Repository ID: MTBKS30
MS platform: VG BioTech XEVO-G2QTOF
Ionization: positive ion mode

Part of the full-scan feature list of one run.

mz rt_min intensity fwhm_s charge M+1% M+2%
616.298 6.76 3.4e2 7 - - -
496.208 6.76 2.8e2 2 - - -
579.190 6.76 2.2e2 5 - - -
112.519 6.76 1.7e2 4 - - -
435.252 6.76 1.6e2 6 - - -
186.959 6.76 1.6e2 8 - - -
540.219 6.76 1.2e2 3 - - -
579.181 6.79 2.5e2 6 - - -
511.195 6.79 1.6e2 4 - - -
295.229 6.79 1.6e2 7 - - -
299.644 6.79 1.3e2 1 - - -
148.058 6.79 1.2e2 4 - - -
481.222 6.80 3.8e2 2 - - -
541.226 6.80 1.9e2 2 - - -
482.237 6.80 1.8e2 2 - - -
186.982 6.80 1.5e2 4 - - -
586.292 6.80 1.4e2 4 - - -
537.175 6.80 1.3e2 2 - - -
169.976 6.80 1.2e2 4 - - -
528.203 6.80 4.5e2 2 - - -
449.112 6.80 2.6e2 8 - - -
139.988 6.80 2.0e2 7 - - -
163.041 6.81 3.0e2 4 - - -
441.299 6.81 3.4e2 6 - - -
516.261 6.81 2.5e2 2 - - -
149.932 6.81 2.2e2 2 - - -
616.275 6.81 1.7e2 1 - - -
648.223 6.81 1.6e2 4 - - -
127.039 6.81 1.4e2 2 - - -
171.147 6.81 1.4e2 5 - - -
182.984 6.81 1.4e2 2 - - -
528.189 6.82 3.2e2 3 - - -
439.262 6.82 1.4e2 4 - - -
482.230 6.82 1.2e2 2 - - -
649.218 6.82 1.2e2 2 - - -
130.006 6.82 2.5e2 2 - - -
393.238 6.82 2.3e2 1 - - -
567.221 6.82 1.5e2 5 - - -
211.171 6.82 1.5e2 6 - - -
111.519 6.82 1.4e2 4 - - -
